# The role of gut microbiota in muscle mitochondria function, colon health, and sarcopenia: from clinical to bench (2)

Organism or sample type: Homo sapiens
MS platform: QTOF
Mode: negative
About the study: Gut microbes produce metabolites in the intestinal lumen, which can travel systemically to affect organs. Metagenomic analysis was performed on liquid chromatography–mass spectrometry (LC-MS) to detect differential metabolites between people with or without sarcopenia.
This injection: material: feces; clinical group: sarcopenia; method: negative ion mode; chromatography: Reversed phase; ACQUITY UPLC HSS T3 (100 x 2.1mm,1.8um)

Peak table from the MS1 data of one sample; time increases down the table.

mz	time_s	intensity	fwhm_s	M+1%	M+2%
229.072	114	4.3e2	3	-	-
153.019	114	4.1e2	9	-	-
231.135	114	3.9e2	4	-	-
124.041	114	1.2e3	6	-	-
201.125	114	3.7e2	3	-	-
399.104	114	3.2e2	2	-	-
347.098	115	5.4e2	4	-	-
94.031	115	5.0e2	9	-	-
192.958	115	3.6e2	25	-	-
222.952	115	3.1e2	7	-	-
198.077	115	3.1e2	2	-	-
402.105	115	2.8e2	4	-	-
170.884	116	4.7e2	25	-	-
209.949	116	3.9e2	34	-	-
109.030	116	3.3e2	8	-	-
183.030	116	6.1e2	7	-	-
189.858	116	3.6e2	26	-	-
211.047	117	8.5e2	3	-	-
257.066	117	4.9e2	7	-	-
358.975	117	4.8e2	6	-	-
259.082	117	7.9e2	7	-	-
273.098	117	6.2e2	6	-	-
311.073	117	5.5e2	5	-	-
447.113	117	4.7e2	22	-	-
283.040	117	4.3e2	3	-	-
89.025	117	4.2e2	11	-	-
59.015	117	3.9e2	31	-	-
301.056	117	3.5e2	5	-	-
293.042	117	3.1e2	2	-	-
289.093	118	1.4e3	4	-	-
397.962	118	1.0e3	5	-	-
363.155	118	6.8e2	4	-	-
361.986	118	5.8e2	3	-	-
399.960	118	5.3e2	6	-	-
352.089	118	4.4e2	4	-	-
161.046	118	3.1e2	6	-	-
201.835	118	2.6e2	4	-	-
336.093	118	9.4e2	6	-	-
355.150	118	9.1e2	4	-	-
325.069	118	7.9e2	3	-	-
435.935	118	5.9e2	5	-	-
433.939	119	5.8e2	4	-	-
201.888	119	3.4e2	11	-	-
185.045	119	4.8e2	3	-	-
981.017	119	3.5e2	21	-	-
210.900	120	3.2e2	3	-	-
180.067	120	3.8e2	5	-	-
229.155	121	7.0e2	5	-	-
232.028	121	4.8e2	5	-	-
265.075	121	3.5e2	3	-	-
144.045	121	1.3e3	5	-	-
161.082	121	1.2e3	3	-	-
188.035	121	5.3e2	6	-	-
224.827	122	4.2e2	23	-	-
238.108	122	3.7e2	2	-	-
108.046	122	3.6e2	4	-	-
259.129	122	8.3e2	4	-	-
177.845	122	3.5e2	6	-	-
239.103	123	4.2e2	4	-	-
512.124	123	4.1e2	11	-	-
238.073	123	3.1e2	3	-	-
342.967	123	6.9e2	2	-	-
146.083	123	6.2e2	2	-	-
380.941	123	5.3e2	3	-	-
378.944	123	5.0e2	3	-	-
113.025	123	3.8e2	9	-	-
345.118	123	3.8e2	2	-	-
449.129	124	9.3e2	7	-	-
360.079	124	7.5e2	2	-	-
165.043	124	5.5e2	3	-	-
306.991	124	4.5e2	3	-	-
378.917	124	4.1e2	103	-	-
658.182	124	4.1e2	24	-	-
190.062	125	9.7e2	4	-	-
234.052	125	6.6e2	3	-	-
297.156	125	5.2e2	2	-	-
377.084	125	4.4e2	2	-	-
431.119	125	3.5e2	9	-	-
130.943	125	3.4e2	15	-	-
485.105	125	2.8e2	6	-	-
168.887	125	8.6e2	87	-	-
201.834	125	3.9e2	13	-	-
229.071	126	4.1e2	4	-	-
124.891	126	3.9e2	15	-	-
243.051	126	3.7e2	5	-	-
101.025	126	2.6e2	6	-	-
188.986	127	4.1e2	5	-	-
187.861	127	6.5e2	99	-	-
189.858	127	3.5e2	16	-	-
269.066	128	5.6e2	23	-	-
167.035	128	4.2e2	6	-	-
243.895	128	3.0e2	8	-	-
209.949	128	4.1e2	15	-	-
413.939	128	3.9e2	5	-	-
214.880	128	2.9e2	5	-	-
323.054	129	1.1e3	4	-	-
203.056	129	9.5e2	4	-	-
472.204	129	5.7e2	4	-	-
241.071	129	3.9e2	5	-	-
201.802	129	3.0e2	4	-	-
